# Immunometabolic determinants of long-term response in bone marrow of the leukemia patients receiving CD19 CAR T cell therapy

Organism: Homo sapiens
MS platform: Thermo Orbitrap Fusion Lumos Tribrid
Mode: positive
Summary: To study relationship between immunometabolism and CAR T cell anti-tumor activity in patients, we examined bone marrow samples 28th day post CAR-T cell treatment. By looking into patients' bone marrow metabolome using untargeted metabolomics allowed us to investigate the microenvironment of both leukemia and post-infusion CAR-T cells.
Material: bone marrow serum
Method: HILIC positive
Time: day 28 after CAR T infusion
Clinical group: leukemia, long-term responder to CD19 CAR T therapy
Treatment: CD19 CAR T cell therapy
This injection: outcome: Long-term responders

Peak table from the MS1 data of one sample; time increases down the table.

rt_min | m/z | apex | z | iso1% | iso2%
0.51 | 156.113 | 4.0e5 | - | - | -
0.52 | 203.062 | 4.2e5 | - | - | -
0.52 | 279.093 | 4.2e5 | 1 | 25 | -
0.53 | 104.992 | 3.0e5 | - | - | -
0.53 | 482.405 | 1.8e5 | - | - | -
0.56 | 74.096 | 1.6e6 | - | - | -
0.57 | 338.158 | 3.6e5 | - | - | -
0.57 | 210.009 | 2.8e5 | - | - | -
0.57 | 537.191 | 2.8e5 | - | - | -
0.57 | 234.149 | 2.0e5 | - | - | -
0.58 | 178.289 | 4.1e5 | - | - | -
0.58 | 218.154 | 2.6e5 | - | - | -
0.61 | 124.087 | 1.6e6 | - | - | -
0.61 | 296.132 | 2.0e5 | - | - | -
0.61 | 222.149 | 1.6e5 | - | - | -
0.62 | 363.180 | 1.9e5 | - | - | -
0.63 | 288.253 | 1.8e6 | - | - | -
0.63 | 74.096 | 1.6e6 | - | - | -
0.63 | 266.139 | 1.5e6 | - | - | -
0.63 | 262.144 | 6.8e5 | - | - | -
0.63 | 322.295 | 2.7e5 | - | - | -
0.63 | 137.071 | 2.1e5 | - | - | -
0.64 | 114.091 | 1.2e6 | - | - | -
0.64 | 266.165 | 9.1e5 | - | - | -
0.64 | 102.128 | 7.7e5 | - | - | -
0.64 | 250.025 | 3.9e5 | - | - | -
0.64 | 270.243 | 1.8e5 | - | - | -
0.65 | 279.142 | 5.2e5 | - | - | -
0.65 | 264.143 | 4.6e5 | - | - | -
0.65 | 283.175 | 2.0e5 | - | - | -
0.66 | 379.174 | 1.8e5 | - | - | -
0.67 | 253.020 | 6.9e5 | - | - | -
0.69 | 74.096 | 1.5e6 | - | - | -
0.69 | 220.133 | 5.8e5 | - | - | -
0.69 | 380.168 | 5.8e5 | - | - | -
0.69 | 312.115 | 4.6e5 | - | - | -
0.69 | 367.238 | 1.7e5 | - | - | -
0.70 | 114.091 | 1.0e6 | - | - | -
0.70 | 350.158 | 4.2e5 | - | - | -
0.70 | 256.300 | 2.6e5 | - | - | -
0.70 | 156.138 | 2.5e5 | - | - | -
0.71 | 533.255 | 8.1e5 | - | - | -
0.72 | 335.011 | 1.9e6 | - | - | -
0.72 | 339.966 | 2.6e5 | - | - | -
0.73 | 490.280 | 5.4e5 | - | - | -
0.73 | 97.040 | 4.7e5 | - | - | -
0.73 | 147.044 | 3.8e5 | - | - | -
0.73 | 125.015 | 2.4e5 | - | - | -
0.74 | 124.087 | 1.7e6 | - | - | -
0.74 | 149.096 | 1.7e6 | - | - | -
0.74 | 377.166 | 1.2e6 | - | - | -
0.74 | 449.082 | 1.2e6 | 1 | 23 | 36
0.74 | 351.115 | 7.7e5 | 1 | 29 | 43
0.74 | 466.108 | 6.6e5 | - | - | -
0.74 | 173.060 | 6.4e5 | - | - | -
0.74 | 166.097 | 4.7e5 | - | - | -
0.74 | 369.125 | 4.0e5 | - | - | -
0.74 | 211.993 | 3.3e5 | - | - | -
0.74 | 126.111 | 2.8e5 | - | - | -
0.74 | 468.105 | 2.2e5 | - | - | -
0.74 | 191.062 | 1.9e5 | - | - | -
0.75 | 144.982 | 7.2e5 | - | - | -
0.75 | 146.980 | 2.7e5 | - | - | -
0.76 | 367.109 | 6.8e5 | - | - | -
0.76 | 239.149 | 5.6e5 | - | - | -
0.76 | 429.373 | 5.1e5 | 1 | 39 | -
0.76 | 104.107 | 5.1e5 | - | - | -
0.76 | 491.289 | 2.1e5 | - | - | -
0.76 | 447.066 | 1.8e5 | - | - | -
0.77 | 511.345 | 3.4e5 | - | - | -
0.77 | 251.185 | 2.6e5 | - | - | -
0.77 | 205.134 | 2.4e5 | - | - | -
0.77 | 178.287 | 2.1e5 | - | - | -
0.77 | 247.088 | 1.8e5 | - | - | -
0.77 | 287.091 | 1.8e5 | - | - | -
0.78 | 112.076 | 4.7e5 | - | - | -
0.79 | 412.179 | 8.2e5 | - | - | -
0.79 | 217.105 | 5.6e5 | - | - | -
0.79 | 264.147 | 5.1e5 | - | - | -
0.79 | 104.992 | 4.5e5 | - | - | -
0.79 | 165.113 | 3.9e5 | - | - | -
0.79 | 268.998 | 3.0e5 | - | - | -
0.79 | 186.995 | 2.9e5 | - | - | -
0.79 | 203.001 | 2.9e5 | - | - | -
0.79 | 332.222 | 2.6e5 | - | - | -
0.80 | 97.076 | 5.3e5 | - | - | -
0.80 | 408.148 | 4.4e5 | - | - | -
0.80 | 99.055 | 2.8e5 | - | - | -
0.80 | 261.131 | 2.1e5 | - | - | -
0.80 | 461.207 | 1.6e5 | - | - | -
0.81 | 114.091 | 1.4e6 | - | - | -
0.81 | 261.160 | 3.3e5 | - | - | -
0.81 | 242.014 | 1.8e5 | - | - | -
0.81 | 74.096 | 1.6e6 | 1 | 7 | -
0.81 | 497.114 | 9.5e5 | - | - | -
0.81 | 499.111 | 3.5e5 | - | - | -
0.81 | 383.104 | 3.4e5 | - | - | -
0.81 | 398.163 | 3.3e5 | - | - | -
0.81 | 352.085 | 3.0e5 | - | - | -
0.81 | 214.144 | 2.0e5 | - | - | -
0.81 | 255.101 | 1.9e5 | - | - | -
0.81 | 208.027 | 1.6e5 | - | - | -
0.82 | 380.116 | 1.4e6 | 1 | 14 | -
0.82 | 300.160 | 2.6e5 | - | - | -
0.82 | 271.060 | 1.6e5 | - | - | -
0.83 | 419.235 | 1.5e6 | 1 | 26 | -
0.83 | 274.144 | 6.8e5 | - | - | -
0.83 | 158.964 | 3.6e5 | - | - | -
0.83 | 251.047 | 3.3e5 | - | - | -
0.83 | 355.048 | 3.0e5 | - | - | -
0.84 | 363.172 | 9.6e5 | - | - | -
0.85 | 411.089 | 1.5e6 | - | - | -
0.85 | 232.006 | 4.4e5 | - | - | -
0.85 | 152.071 | 2.4e5 | - | - | -
0.85 | 503.001 | 1.9e5 | - | - | -
0.86 | 369.351 | 4.1e5 | - | - | -
0.86 | 259.030 | 4.1e5 | - | - | -
0.87 | 610.184 | 1.3e6 | 1 | 54 | 34
0.87 | 684.202 | 3.5e5 | - | - | -
0.87 | 685.203 | 2.6e5 | 1 | 56 | -
0.87 | 366.322 | 2.0e5 | - | - | -
0.88 | 337.274 | 1.5e6 | 1 | 24 | -
0.88 | 536.165 | 7.5e5 | 1 | 48 | -
0.88 | 515.358 | 6.2e5 | - | - | -
0.88 | 634.540 | 5.4e5 | - | - | -
0.88 | 320.700 | 4.6e5 | - | - | -
0.88 | 703.214 | 4.3e5 | - | - | -
0.88 | 636.556 | 3.9e5 | - | - | -
0.88 | 311.258 | 3.8e5 | - | - | -
0.88 | 365.320 | 3.2e5 | - | - | -
0.88 | 601.519 | 3.1e5 | - | - | -
0.88 | 335.258 | 2.3e5 | - | - | -
0.88 | 586.436 | 2.1e5 | - | - | -
0.88 | 344.228 | 1.8e5 | - | - | -
0.89 | 124.087 | 1.7e6 | - | - | -
0.89 | 554.175 | 1.4e6 | - | - | -
0.89 | 248.059 | 1.4e6 | - | - | -
0.89 | 637.305 | 1.3e6 | - | - | -
0.89 | 628.194 | 1.2e6 | 1 | 56 | 42
0.89 | 654.332 | 1.0e6 | - | - | -
0.89 | 473.318 | 1.0e6 | - | - | -
0.89 | 445.120 | 1.0e6 | 1 | 36 | 23
0.89 | 299.062 | 8.8e5 | - | - | -
0.89 | 555.176 | 8.4e5 | - | - | -
0.89 | 281.051 | 7.9e5 | - | - | -
0.89 | 102.128 | 7.4e5 | - | - | -
0.89 | 394.132 | 6.9e5 | - | - | -
0.89 | 506.339 | 6.6e5 | - | - | -
0.89 | 556.173 | 5.7e5 | - | - | -
0.89 | 429.089 | 5.4e5 | 1 | 35 | -
0.89 | 460.203 | 4.7e5 | - | - | -
0.89 | 308.026 | 4.6e5 | - | - | -
0.89 | 138.091 | 3.6e5 | - | - | -
0.89 | 617.513 | 3.3e5 | 1 | 36 | -
0.89 | 416.264 | 3.2e5 | - | - | -
0.89 | 322.078 | 3.1e5 | - | - | -
0.89 | 177.091 | 2.9e5 | - | - | -
0.89 | 395.206 | 2.8e5 | - | - | -
0.89 | 428.171 | 1.9e5 | - | - | -
0.89 | 272.150 | 1.8e5 | - | - | -
0.89 | 282.051 | 1.8e5 | - | - | -
0.90 | 431.352 | 1.6e6 | 1 | 28 | -
0.90 | 297.083 | 9.8e5 | - | - | -
0.90 | 139.123 | 6.0e5 | - | - | -
0.90 | 484.254 | 5.8e5 | 1 | 35 | -
0.90 | 264.090 | 3.1e5 | - | - | -
0.90 | 224.063 | 2.6e5 | - | - | -
0.90 | 346.277 | 2.1e5 | - | - | -
0.90 | 213.113 | 2.0e5 | - | - | -
0.90 | 380.013 | 1.7e5 | - | - | -
0.91 | 357.215 | 1.4e6 | 2 | 29 | -
0.91 | 368.116 | 6.4e5 | - | - | -
0.91 | 444.383 | 2.9e5 | - | - | -
0.91 | 459.302 | 2.9e5 | - | - | -
0.91 | 149.023 | 1.9e5 | - | - | -
0.92 | 447.383 | 1.9e6 | 1 | 28 | -
0.92 | 566.411 | 1.1e6 | 1 | 57 | -
0.92 | 583.414 | 7.7e5 | - | - | -
0.92 | 476.360 | 4.8e5 | - | - | -
0.92 | 284.295 | 4.7e5 | - | - | -
0.92 | 582.406 | 3.0e5 | - | - | -
0.92 | 353.270 | 2.9e5 | - | - | -
0.92 | 615.498 | 2.7e5 | - | - | -
0.92 | 308.280 | 2.5e5 | - | - | -
0.92 | 137.096 | 2.5e5 | - | - | -
0.92 | 287.110 | 2.2e5 | - | - | -
0.92 | 372.238 | 2.1e5 | - | - | -
0.92 | 334.311 | 1.9e5 | - | - | -
0.92 | 305.248 | 1.8e5 | - | - | -
0.93 | 428.364 | 1.9e6 | - | - | -
0.93 | 165.091 | 1.5e6 | - | - | -
0.93 | 427.357 | 1.4e6 | - | - | -
0.93 | 382.980 | 1.3e6 | - | - | -
0.93 | 383.043 | 1.1e6 | - | - | -
0.93 | 440.126 | 8.9e5 | - | - | -
0.93 | 584.420 | 7.6e5 | - | - | -
0.93 | 384.978 | 7.0e5 | - | - | -
0.93 | 248.128 | 4.2e5 | - | - | -
0.93 | 219.057 | 3.9e5 | - | - | -
0.93 | 328.110 | 3.3e5 | - | - | -
